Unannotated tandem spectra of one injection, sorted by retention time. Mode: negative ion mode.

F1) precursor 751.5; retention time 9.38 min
above 15% of base peak: 126.9 / 751.5

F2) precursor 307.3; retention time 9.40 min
above 15% of base peak: 307.3

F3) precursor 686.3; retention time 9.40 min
above 15% of base peak: 126.9 / 312.3 / 641.6 / 642.6

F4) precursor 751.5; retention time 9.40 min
above 15% of base peak: 751.5 | below 15%: 126.9 / 225.0

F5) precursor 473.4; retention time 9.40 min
above 15% of base peak: 473.4

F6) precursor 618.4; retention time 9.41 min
above 15% of base peak: 363.2 / 531.4 / 532.4 / 601.5 / 618.4 / 618.5 | below 15%: 126.9 / 533.4 / 616.5

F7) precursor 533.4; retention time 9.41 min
above 15% of base peak: 126.9 / 213.2 / 473.4 / 474.4 | below 15%: 475.4 / 533.4 / 533.4 / 533.4

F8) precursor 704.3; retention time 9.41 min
above 15% of base peak: 126.9 / 642.6 / 702.5

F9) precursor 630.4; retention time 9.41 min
above 15% of base peak: 126.9 / 281.3 / 630.4

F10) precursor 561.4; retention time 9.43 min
above 15% of base peak: 132.2 / 225.2 / 229.2 / 241.2 / 255.2 / 319.2 / 320.2 / 322.2 / 333.2 / 334.2 / 372.5 / 425.1 / 559.4 / 561.4

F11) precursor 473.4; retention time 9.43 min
above 15% of base peak: 219.1 / 473.3 / 473.3 / 473.4

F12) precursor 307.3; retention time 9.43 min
above 15% of base peak: 307.3

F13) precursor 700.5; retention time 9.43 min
above 15% of base peak: 312.3 / 313.3 / 476.3 / 641.6 / 642.6 / 700.5 | below 15%: 126.9 / 476.3 / 516.3

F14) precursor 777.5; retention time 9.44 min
above 15% of base peak: 126.9 / 777.5

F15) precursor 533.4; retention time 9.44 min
above 15% of base peak: 126.9 / 213.2 / 473.4 / 474.4 / 533.4 | below 15%: 192.1 / 475.4 / 533.4

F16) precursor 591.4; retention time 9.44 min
above 15% of base peak: 257.2 / 258.2 / 333.2 / 591.4 | below 15%: 161.1 / 257.2 / 589.4

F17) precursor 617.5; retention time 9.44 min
above 15% of base peak: 255.2 / 283.3 / 322.3 / 363.2 / 364.2 / 531.4 / 601.5 / 602.5 / 615.4 / 617.5

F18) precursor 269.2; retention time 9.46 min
above 15% of base peak: 269.2 | below 15%: 251.2

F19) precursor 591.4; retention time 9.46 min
above 15% of base peak: 257.2 / 591.4 | below 15%: 161.1 / 243.2 / 258.2 / 333.2 / 334.2 / 349.2 / 350.2

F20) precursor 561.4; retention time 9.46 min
above 15% of base peak: 227.2 / 241.2 / 319.2 / 333.2 / 334.2 / 559.4 / 561.4 | below 15%: 126.9 / 228.2 / 255.2 / 307.2 / 307.2 / 321.2 / 335.2 / 425.1

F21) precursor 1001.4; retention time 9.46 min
above 15% of base peak: 1001.4 | below 15%: 126.9 / 999.3

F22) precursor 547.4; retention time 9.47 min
above 15% of base peak: 213.2 / 333.2 / 547.4 | below 15%: 126.9 / 172.8 / 214.2 / 227.2 / 305.2 / 319.2 / 334.2

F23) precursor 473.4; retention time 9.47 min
above 15% of base peak: 473.3 / 473.4

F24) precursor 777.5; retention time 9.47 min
above 15% of base peak: 216.8 / 777.5 / 777.5

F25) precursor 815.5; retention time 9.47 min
above 15% of base peak: 126.9 / 281.2 / 813.5 / 815.5 | below 15%: 125.8

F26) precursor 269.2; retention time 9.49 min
above 15% of base peak: 269.2

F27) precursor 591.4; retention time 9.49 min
above 15% of base peak: 257.2 / 349.2 / 591.4 | below 15%: 161.1 / 168.4 / 239.2 / 241.2 / 242.2 / 243.2 / 258.2 / 331.2 / 333.2 / 334.2 / 349.2 / 350.2 / 533.4

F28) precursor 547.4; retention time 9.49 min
above 15% of base peak: 213.2 / 214.2 / 227.2 / 319.2 / 333.2 / 547.4 | below 15%: 126.9 / 170.8 / 172.8 / 174.8 / 216.8 / 228.2 / 320.2 / 334.2

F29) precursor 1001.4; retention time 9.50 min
above 15% of base peak: 1001.4 | below 15%: 126.9 / 214.8 / 591.4 / 592.4 / 875.4 / 999.3

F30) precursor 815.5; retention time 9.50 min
above 15% of base peak: 126.9 / 813.5 / 815.5

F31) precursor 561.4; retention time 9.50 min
above 15% of base peak: 225.2 / 239.2 / 241.2 / 242.2 / 255.2 / 307.2 / 319.2 / 333.2 / 559.4 / 561.4

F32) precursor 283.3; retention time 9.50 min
above 15% of base peak: 282.2 / 283.3

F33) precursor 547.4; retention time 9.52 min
above 15% of base peak: 213.2 / 227.2 / 319.2 / 333.2 / 547.4 | below 15%: 172.8 / 214.2 / 223.6 / 228.2 / 241.2

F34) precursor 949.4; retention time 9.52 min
above 15% of base peak: 126.9 / 821.5 / 949.4

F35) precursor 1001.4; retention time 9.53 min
above 15% of base peak: 1001.4 | below 15%: 126.9

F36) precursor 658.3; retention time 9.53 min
above 15% of base peak: 656.5

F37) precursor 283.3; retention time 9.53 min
above 15% of base peak: 282.3 / 283.3

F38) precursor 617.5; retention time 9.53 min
above 15% of base peak: 196.1 / 363.2 / 531.4 / 532.4 / 601.5 / 602.5 / 617.4 / 617.5

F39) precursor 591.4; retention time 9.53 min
above 15% of base peak: 241.2 / 257.2 / 349.2 / 591.4 | below 15%: 333.2 / 350.2 / 351.2 / 591.5

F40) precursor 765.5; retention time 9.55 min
above 15% of base peak: 765.5

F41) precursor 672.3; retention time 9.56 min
above 15% of base peak: 282.3 / 284.3 / 448.2 / 512.2

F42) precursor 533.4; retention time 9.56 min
above 15% of base peak: 473.4 / 474.4 | below 15%: 126.9 / 475.3 / 475.4

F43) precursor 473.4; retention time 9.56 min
above 15% of base peak: 219.1 / 473.4

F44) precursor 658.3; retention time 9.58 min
above 15% of base peak: 284.3

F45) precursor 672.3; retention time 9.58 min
above 15% of base peak: 282.3 / 284.3 / 285.3 / 305.0 / 449.3

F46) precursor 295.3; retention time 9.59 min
above 15% of base peak: 295.3

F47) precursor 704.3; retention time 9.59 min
above 15% of base peak: 126.9 / 641.6 / 642.6 / 643.6

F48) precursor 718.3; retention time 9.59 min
above 15% of base peak: 312.3 / 313.3

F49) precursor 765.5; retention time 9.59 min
above 15% of base peak: 765.5 | below 15%: 225.0 / 765.4

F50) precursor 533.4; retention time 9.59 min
above 15% of base peak: 473.4 / 474.4 / 475.4 | below 15%: 126.9 / 213.2 / 457.4 / 533.4

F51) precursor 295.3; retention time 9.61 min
above 15% of base peak: 295.3

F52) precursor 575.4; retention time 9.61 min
above 15% of base peak: 227.2 / 239.2 / 241.2 / 333.2 / 334.2 / 575.4 | below 15%: 240.2 / 242.2 / 321.2 / 335.2 / 573.4 / 575.4

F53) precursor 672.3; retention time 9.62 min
above 15% of base peak: 284.3 / 428.2 / 468.3 / 488.3

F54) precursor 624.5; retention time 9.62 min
above 15% of base peak: 295.3 / 370.0 / 624.5

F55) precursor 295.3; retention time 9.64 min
above 15% of base peak: 295.3 | below 15%: 280.0

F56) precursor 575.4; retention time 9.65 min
above 15% of base peak: 239.2 / 240.2 / 241.2 / 333.2 / 334.2 / 573.4 / 575.4 | below 15%: 227.2 / 229.0 / 242.2 / 257.2 / 321.2 / 321.2 / 334.2 / 347.2 / 509.3

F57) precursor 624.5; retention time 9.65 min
above 15% of base peak: 295.3 / 624.5 | below 15%: 293.2 / 296.3 / 533.4

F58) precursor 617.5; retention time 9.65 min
above 15% of base peak: 363.2 / 531.4 / 532.4 / 532.9 / 601.5 / 602.5 / 603.5 / 615.4 / 617.5

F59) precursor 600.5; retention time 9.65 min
above 15% of base peak: 126.9 / 269.2 / 600.5 | below 15%: 227.2 / 270.3 / 295.3 / 535.4 / 536.4

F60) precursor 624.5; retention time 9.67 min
above 15% of base peak: 295.3 / 624.5 | below 15%: 294.1 / 296.3

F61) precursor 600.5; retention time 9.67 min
above 15% of base peak: 126.9 / 600.5 | below 15%: 227.2 / 227.2 / 269.2 / 269.3 / 432.2 / 534.4 / 535.3 / 536.4

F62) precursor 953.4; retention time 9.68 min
above 15% of base peak: 126.9 / 953.4 | below 15%: 317.2 / 825.5

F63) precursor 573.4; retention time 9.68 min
above 15% of base peak: 239.2 / 240.2 / 241.2 / 333.2 / 509.3 / 573.4 | below 15%: 126.9 / 172.8 / 347.2

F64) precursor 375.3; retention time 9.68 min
above 15% of base peak: 243.9

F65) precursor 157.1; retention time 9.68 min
above 15% of base peak: 157.1

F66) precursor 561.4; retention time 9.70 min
above 15% of base peak: 227.2 / 241.2 / 333.2 / 561.4 | below 15%: 126.9 / 213.2 / 228.2 / 241.2 / 242.2 / 319.2

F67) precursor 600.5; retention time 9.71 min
above 15% of base peak: 126.9 / 269.2 / 534.4 / 600.5 | below 15%: 535.3

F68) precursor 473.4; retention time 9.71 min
above 15% of base peak: 387.3 / 473.3 / 473.3 / 473.4

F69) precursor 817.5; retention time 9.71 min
above 15% of base peak: 126.9 / 817.5

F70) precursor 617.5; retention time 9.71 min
above 15% of base peak: 126.9 / 363.2 / 363.2 / 364.2 / 365.2 / 531.4 / 532.4 / 601.4 / 602.5 / 603.5 / 617.4 / 617.4 / 617.5

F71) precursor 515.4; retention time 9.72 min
above 15% of base peak: 515.4

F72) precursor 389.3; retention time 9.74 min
above 15% of base peak: 126.9 / 329.3

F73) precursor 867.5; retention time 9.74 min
above 15% of base peak: 126.9 / 225.0 / 867.5 | below 15%: 163.0 / 255.2 / 333.2 / 403.2 / 491.3 / 571.4

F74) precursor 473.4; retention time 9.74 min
above 15% of base peak: 473.4

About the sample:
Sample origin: Asparagopsis taxiformis
Acquired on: Bruker timsTOF
This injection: material: gametophyte thalli; sampling year: 2022; time: Winter; chromatography: Reversed phase; Phenomenex Kinetex C18 (50 x 2.1mm,1.7um); fractiontype: H'
Title: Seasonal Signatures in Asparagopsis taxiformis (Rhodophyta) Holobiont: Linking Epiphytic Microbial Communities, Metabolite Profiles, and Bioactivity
